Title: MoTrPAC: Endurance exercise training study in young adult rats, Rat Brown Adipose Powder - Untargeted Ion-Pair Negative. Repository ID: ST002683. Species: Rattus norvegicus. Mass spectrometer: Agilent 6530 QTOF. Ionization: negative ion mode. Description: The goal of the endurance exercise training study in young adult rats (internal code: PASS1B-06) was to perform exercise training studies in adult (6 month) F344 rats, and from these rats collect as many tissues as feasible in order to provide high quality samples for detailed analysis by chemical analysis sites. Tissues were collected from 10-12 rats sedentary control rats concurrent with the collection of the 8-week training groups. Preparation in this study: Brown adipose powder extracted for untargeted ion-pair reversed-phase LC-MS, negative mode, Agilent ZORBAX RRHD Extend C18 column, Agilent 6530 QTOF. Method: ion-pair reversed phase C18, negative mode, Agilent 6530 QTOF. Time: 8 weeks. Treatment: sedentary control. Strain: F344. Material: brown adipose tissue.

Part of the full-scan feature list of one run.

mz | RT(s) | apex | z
523.010 | 809 | 4.1e3 | -
797.049 | 809 | 3.9e3 | 1
843.054 | 809 | 3.8e3 | -
829.053 | 809 | 3.8e3 | 1
589.019 | 809 | 3.6e3 | -
815.047 | 809 | 3.5e3 | -
847.056 | 809 | 3.2e3 | -
509.009 | 809 | 3.2e3 | -
674.041 | 809 | 3.1e3 | -
580.035 | 809 | 2.5e3 | -
451.006 | 809 | 2.5e3 | -
871.059 | 809 | 2.3e3 | 1
776.051 | 809 | 2.3e3 | -
859.066 | 809 | 2.3e3 | -
497.012 | 809 | 2.3e3 | -
773.044 | 810 | 5.4e3 | -
689.037 | 810 | 5.4e3 | -
707.036 | 810 | 5.2e3 | 1
719.036 | 810 | 4.8e3 | 1
749.046 | 810 | 4.7e3 | -
639.035 | 810 | 4.7e3 | -
789.046 | 810 | 4.6e3 | -
635.026 | 810 | 4.3e3 | 1
541.014 | 810 | 4.3e3 | -
630.030 | 810 | 3.4e3 | -
823.054 | 810 | 3.3e3 | 1
861.063 | 810 | 3.2e3 | -
867.055 | 810 | 2.9e3 | -
706.043 | 810 | 2.9e3 | -
658.037 | 810 | 2.8e3 | -
845.059 | 810 | 2.8e3 | -
632.028 | 810 | 2.7e3 | -
792.051 | 810 | 2.5e3 | -
651.029 | 811 | 6.9e3 | -
739.039 | 811 | 5.5e3 | 1
711.037 | 811 | 5.1e3 | -
743.044 | 811 | 5.0e3 | -
681.029 | 811 | 4.8e3 | -
753.045 | 811 | 4.5e3 | -
533.014 | 811 | 3.7e3 | -
821.049 | 811 | 3.4e3 | -
664.032 | 811 | 3.2e3 | -
660.039 | 811 | 3.1e3 | -
702.042 | 811 | 3.0e3 | -
718.043 | 811 | 3.0e3 | -
612.030 | 811 | 2.9e3 | -
638.034 | 811 | 2.5e3 | -
654.042 | 811 | 2.5e3 | -
732.044 | 811 | 2.4e3 | -
553.236 | 811 | 2.3e3 | -
887.066 | 811 | 2.1e3 | 1
693.036 | 812 | 5.5e3 | 1
645.029 | 812 | 5.3e3 | -
655.021 | 812 | 4.4e3 | -
609.027 | 812 | 4.2e3 | -
583.021 | 812 | 4.1e3 | 1
837.057 | 812 | 3.4e3 | 1
780.056 | 812 | 2.5e3 | -
596.029 | 812 | 2.2e3 | -
592.033 | 812 | 2.2e3 | -
594.024 | 812 | 2.1e3 | -
527.297 | 813 | 8.9e3 | 1
464.302 | 813 | 7.0e3 | -
666.034 | 813 | 3.2e3 | -
716.050 | 813 | 3.0e3 | -
714.039 | 813 | 3.0e3 | -
885.063 | 813 | 2.5e3 | -
619.025 | 814 | 6.4e3 | -
639.025 | 814 | 4.3e3 | -
691.031 | 814 | 4.2e3 | -
712.044 | 814 | 3.5e3 | -
527.011 | 814 | 3.1e3 | -
758.050 | 814 | 3.0e3 | -
784.053 | 814 | 2.8e3 | -
770.056 | 814 | 2.8e3 | -
794.059 | 814 | 2.7e3 | -
764.045 | 814 | 2.7e3 | -
790.056 | 814 | 2.5e3 | -
416.277 | 814 | 2.4e3 | -
525.014 | 814 | 2.4e3 | -
608.036 | 814 | 2.3e3 | -
723.040 | 815 | 5.4e3 | -
765.044 | 815 | 4.6e3 | -
702.057 | 815 | 4.4e3 | -
625.024 | 815 | 4.4e3 | -
617.084 | 815 | 3.5e3 | 1
551.013 | 815 | 3.5e3 | -
678.038 | 815 | 3.4e3 | -
726.045 | 815 | 3.0e3 | -
704.046 | 815 | 3.0e3 | -
672.043 | 815 | 2.9e3 | -
768.055 | 815 | 2.8e3 | -
822.055 | 815 | 2.5e3 | -
802.055 | 815 | 2.4e3 | -
818.053 | 815 | 2.4e3 | -
510.129 | 816 | 6.6e3 | -
787.047 | 816 | 5.9e3 | 1
713.032 | 816 | 5.4e3 | -
687.032 | 816 | 5.3e3 | -
532.111 | 816 | 4.9e3 | -
676.038 | 816 | 4.4e3 | -
614.028 | 816 | 3.3e3 | -
772.050 | 816 | 3.2e3 | -
658.044 | 816 | 3.2e3 | -
680.043 | 816 | 3.1e3 | -
730.047 | 816 | 3.1e3 | -
692.047 | 816 | 3.1e3 | -
744.045 | 816 | 3.0e3 | -
662.040 | 816 | 3.0e3 | -
698.035 | 816 | 2.9e3 | -
834.054 | 816 | 2.6e3 | -
879.065 | 816 | 2.4e3 | -
474.999 | 816 | 2.3e3 | -
796.051 | 816 | 2.3e3 | -
594.036 | 816 | 2.1e3 | -
881.071 | 816 | 2.1e3 | -
800.056 | 816 | 2.0e3 | -
747.043 | 817 | 5.4e3 | -
775.049 | 817 | 4.5e3 | -
779.045 | 817 | 4.3e3 | -
807.049 | 817 | 3.8e3 | -
760.048 | 817 | 3.5e3 | -
722.048 | 817 | 3.3e3 | -
646.030 | 817 | 3.2e3 | -
553.010 | 817 | 2.9e3 | 1
778.047 | 817 | 2.9e3 | -
736.053 | 817 | 2.7e3 | -
531.008 | 817 | 2.4e3 | -
606.027 | 817 | 2.3e3 | -
468.994 | 817 | 2.2e3 | -
838.057 | 817 | 2.0e3 | -
473.269 | 818 | 7.0e3 | -
701.033 | 818 | 6.0e3 | -
445.200 | 818 | 3.9e3 | -
621.019 | 818 | 3.8e3 | -
549.013 | 818 | 3.1e3 | -
575.018 | 818 | 2.9e3 | -
620.021 | 818 | 2.8e3 | -
786.061 | 818 | 2.8e3 | -
812.049 | 818 | 2.6e3 | -
806.054 | 818 | 2.5e3 | -
648.024 | 818 | 2.5e3 | -
539.006 | 818 | 2.4e3 | -
828.060 | 818 | 2.3e3 | -
664.354 | 818 | 2.2e3 | -
536.265 | 818 | 2.1e3 | -
862.069 | 818 | 2.1e3 | -
824.054 | 818 | 2.1e3 | -
697.037 | 819 | 5.0e3 | 1
690.044 | 819 | 3.3e3 | -
734.046 | 819 | 3.1e3 | -
617.016 | 820 | 3.8e3 | 1
430.292 | 820 | 3.3e3 | -
748.049 | 820 | 3.1e3 | -
833.061 | 820 | 3.1e3 | -
634.022 | 820 | 2.9e3 | -
688.041 | 820 | 2.9e3 | -
670.033 | 820 | 2.8e3 | -
754.052 | 820 | 2.8e3 | -
682.035 | 820 | 2.7e3 | -
762.048 | 820 | 2.7e3 | -
774.049 | 820 | 2.6e3 | -
818.063 | 820 | 2.2e3 | -
602.022 | 820 | 2.2e3 | -
1081.718 | 821 | 7.6e3 | -
362.158 | 821 | 6.8e3 | -
1166.695 | 821 | 6.1e3 | -
359.185 | 821 | 4.2e3 | -
746.042 | 821 | 2.9e3 | -
752.051 | 821 | 2.9e3 | -
808.054 | 821 | 2.5e3 | -
783.061 | 822 | 3.5e3 | -
702.036 | 822 | 2.8e3 | -
501.008 | 822 | 2.1e3 | -
667.024 | 823 | 4.0e3 | -
571.011 | 823 | 2.7e3 | -
836.063 | 823 | 2.2e3 | -
724.043 | 824 | 3.1e3 | -
766.047 | 824 | 2.5e3 | -
818.052 | 824 | 2.5e3 | -
820.057 | 824 | 2.4e3 | -
847.056 | 824 | 2.3e3 | -
537.344 | 825 | 9.9e3 | 1
647.022 | 825 | 4.2e3 | -
689.030 | 825 | 3.9e3 | -
645.025 | 825 | 3.7e3 | -
766.055 | 825 | 2.9e3 | -
804.053 | 825 | 2.5e3 | -
816.057 | 825 | 2.3e3 | -
563.010 | 825 | 2.2e3 | -
854.059 | 825 | 2.2e3 | -
772.058 | 825 | 2.1e3 | -
401.899 | 826 | 1.1e4 | -
838.544 | 826 | 1.1e4 | 1
1019.704 | 826 | 1.1e4 | -
555.251 | 826 | 4.8e3 | -
525.343 | 826 | 4.6e3 | -
515.315 | 826 | 4.5e3 | -
782.480 | 826 | 3.9e3 | -
621.361 | 826 | 3.4e3 | -
141.017 | 826 | 3.3e3 | -
653.019 | 826 | 2.9e3 | 1
750.053 | 826 | 2.8e3 | -
826.043 | 826 | 2.4e3 | -
814.052 | 826 | 2.3e3 | -
786.055 | 826 | 2.3e3 | -
666.026 | 826 | 2.2e3 | -
445.302 | 826 | 2.1e3 | -
796.496 | 827 | 3.8e3 | 1
63.993 | 827 | 3.2e3 | -
712.412 | 827 | 2.9e3 | -
580.392 | 827 | 2.5e3 | -
776.042 | 827 | 2.3e3 | -
323.186 | 828 | 3.7e3 | -
633.019 | 828 | 3.1e3 | -
559.015 | 828 | 2.4e3 | -
557.005 | 828 | 2.3e3 | -
810.058 | 828 | 2.3e3 | -
868.065 | 829 | 4.5e3 | -
703.032 | 829 | 2.9e3 | -
964.268 | 829 | 2.6e3 | -
650.014 | 829 | 2.5e3 | -
581.013 | 829 | 2.3e3 | -
800.053 | 829 | 2.1e3 | -
601.013 | 830 | 3.0e3 | -
988.267 | 830 | 3.0e3 | 1
583.266 | 830 | 2.9e3 | -
657.024 | 830 | 2.7e3 | -
498.291 | 831 | 1.0e4 | -
496.305 | 831 | 5.4e3 | 1
693.024 | 831 | 2.9e3 | -
597.010 | 831 | 2.3e3 | -
769.052 | 831 | 2.3e3 | -
712.034 | 831 | 2.1e3 | -
754.054 | 832 | 2.2e3 | -
287.122 | 833 | 8.2e3 | 1
514.361 | 833 | 2.8e3 | -
619.017 | 833 | 2.7e3 | -
389.309 | 833 | 2.4e3 | -
1166.695 | 834 | 6.3e3 | -
538.281 | 834 | 3.9e3 | -
472.259 | 834 | 2.4e3 | -
671.021 | 834 | 2.3e3 | -
475.285 | 835 | 9.5e3 | -
1081.718 | 835 | 7.6e3 | -
426.261 | 835 | 4.2e3 | -
762.032 | 835 | 2.0e3 | -
562.279 | 836 | 4.2e3 | -
1123.003 | 837 | 4.1e3 | -
473.220 | 837 | 3.4e3 | -
411.250 | 839 | 8.1e3 | -
1153.056 | 839 | 2.3e3 | -
1175.059 | 839 | 2.3e3 | -
1117.048 | 839 | 2.3e3 | -
1075.052 | 839 | 2.2e3 | 1
1021.047 | 839 | 2.1e3 | -
911.763 | 840 | 1.0e4 | -
471.263 | 840 | 5.2e3 | -
391.289 | 840 | 2.9e3 | -
1135.054 | 840 | 2.3e3 | 1
1155.060 | 840 | 2.2e3 | -
1089.040 | 840 | 2.2e3 | -
1143.057 | 840 | 2.2e3 | -
1101.051 | 840 | 2.1e3 | -
1183.058 | 840 | 2.1e3 | -
1061.046 | 840 | 2.1e3 | -
1065.046 | 840 | 2.1e3 | -
1041.043 | 840 | 2.1e3 | -
1145.057 | 840 | 2.0e3 | -
1083.049 | 840 | 2.0e3 | -
581.244 | 843 | 7.6e3 | -
826.755 | 844 | 1.1e4 | -
316.907 | 844 | 6.3e3 | -
1141.013 | 844 | 3.2e3 | -
1131.008 | 844 | 2.7e3 | -
115.916 | 844 | 2.5e3 | -
1027.006 | 844 | 2.1e3 | -
953.006 | 845 | 4.3e3 | -
328.188 | 845 | 3.1e3 | -
1097.016 | 845 | 2.3e3 | -
1184.037 | 845 | 2.1e3 | -
1149.010 | 846 | 2.8e3 | -
1145.014 | 846 | 2.7e3 | -
1072.022 | 846 | 2.4e3 | -
1007.006 | 846 | 2.4e3 | -
1003.005 | 846 | 2.4e3 | -
1013.003 | 846 | 2.2e3 | -
989.000 | 846 | 2.0e3 | -
911.730 | 847 | 1.1e4 | -
983.969 | 847 | 6.8e3 | -
1161.003 | 847 | 3.0e3 | -
1185.014 | 847 | 2.8e3 | -
1036.996 | 847 | 2.7e3 | -
1044.014 | 847 | 2.6e3 | -
1063.005 | 847 | 2.4e3 | -
1031.005 | 847 | 2.3e3 | -
1015.001 | 847 | 2.3e3 | -
1080.017 | 847 | 2.1e3 | -
979.979 | 848 | 1.1e4 | -
449.313 | 848 | 3.4e3 | -
494.275 | 848 | 3.2e3 | -
1163.004 | 848 | 3.1e3 | -
1085.005 | 848 | 3.1e3 | -
1183.015 | 848 | 3.0e3 | -
1035.005 | 848 | 2.9e3 | -
1107.012 | 848 | 2.9e3 | -
1064.997 | 848 | 2.8e3 | -
1061.002 | 848 | 2.8e3 | -
1051.008 | 848 | 2.6e3 | -
1120.021 | 848 | 2.6e3 | -
1134.024 | 848 | 2.5e3 | -
1100.025 | 848 | 2.3e3 | -
1011.003 | 848 | 2.2e3 | -
1174.024 | 848 | 2.1e3 | -
996.698 | 849 | 9.9e3 | 1
1147.012 | 849 | 3.0e3 | -
1165.009 | 849 | 3.0e3 | 1
1179.007 | 849 | 2.9e3 | -
1171.001 | 849 | 2.9e3 | -
1113.012 | 849 | 2.9e3 | -
1033.004 | 849 | 2.5e3 | -
1091.000 | 849 | 2.4e3 | -
295.124 | 849 | 2.1e3 | -
1166.646 | 850 | 7.1e3 | -
231.934 | 850 | 4.7e3 | -
1157.005 | 850 | 3.5e3 | -
1169.000 | 850 | 3.3e3 | -
1120.997 | 850 | 3.1e3 | -
1056.997 | 850 | 3.0e3 | -
1075.001 | 850 | 2.9e3 | -
1159.000 | 850 | 2.9e3 | -
1155.007 | 850 | 2.9e3 | -
1073.000 | 850 | 2.8e3 | -
1016.995 | 850 | 2.3e3 | -
484.258 | 851 | 3.8e3 | -
1143.001 | 851 | 3.1e3 | -
1068.998 | 851 | 2.9e3 | -
389.289 | 852 | 4.9e3 | -
1197.005 | 852 | 3.2e3 | -
467.265 | 852 | 3.1e3 | -
1195.000 | 852 | 3.0e3 | -
1101.000 | 852 | 3.0e3 | -
1138.990 | 852 | 2.9e3 | -
984.971 | 852 | 2.6e3 | -
1030.991 | 852 | 2.5e3 | -
283.123 | 853 | 4.6e3 | -
1193.005 | 853 | 3.7e3 | -
132.919 | 853 | 3.6e3 | -
1078.993 | 853 | 3.6e3 | -
1111.001 | 853 | 3.4e3 | -
1172.996 | 853 | 3.3e3 | -
1177.009 | 853 | 3.3e3 | -
1140.992 | 853 | 3.2e3 | -
1137.002 | 853 | 3.2e3 | -
1099.001 | 853 | 3.1e3 | -
1115.000 | 853 | 3.0e3 | -
1152.995 | 853 | 3.0e3 | -
1040.995 | 853 | 2.9e3 | -
1139.002 | 853 | 2.9e3 | -
1032.988 | 853 | 2.7e3 | -
1088.987 | 853 | 2.7e3 | -
1158.024 | 853 | 2.5e3 | -
1164.025 | 853 | 2.4e3 | -
1018.991 | 853 | 2.3e3 | -
1024.989 | 853 | 2.2e3 | -
484.256 | 854 | 4.4e3 | -
1071.000 | 854 | 3.6e3 | -
1102.998 | 854 | 3.4e3 | -
1112.998 | 854 | 3.4e3 | -
1167.000 | 854 | 3.3e3 | -
1191.001 | 854 | 3.3e3 | -
1109.001 | 854 | 3.3e3 | -
1132.997 | 854 | 3.2e3 | -
1038.987 | 854 | 3.2e3 | -
1086.997 | 854 | 3.0e3 | -
1096.997 | 854 | 3.0e3 | -
1129.002 | 854 | 2.9e3 | -
1042.993 | 854 | 2.8e3 | -
1020.992 | 854 | 2.8e3 | -
1123.990 | 854 | 2.6e3 | -
1008.985 | 854 | 2.6e3 | -
1044.987 | 854 | 2.6e3 | -
959.996 | 854 | 2.5e3 | -
1012.986 | 854 | 2.2e3 | -
415.335 | 854 | 2.1e3 | -
966.992 | 854 | 2.1e3 | -
583.257 | 855 | 4.0e3 | -
1124.996 | 855 | 3.5e3 | -
1074.006 | 855 | 3.1e3 | -
1094.010 | 855 | 2.7e3 | -
1052.995 | 855 | 2.6e3 | -
1010.987 | 855 | 2.6e3 | -
1014.985 | 855 | 2.6e3 | -
998.992 | 855 | 2.1e3 | -
980.987 | 856 | 3.6e3 | -
1196.013 | 856 | 3.4e3 | -
1175.001 | 856 | 3.3e3 | -
1142.009 | 856 | 3.2e3 | -
1118.998 | 856 | 3.2e3 | -
1106.996 | 856 | 3.1e3 | -
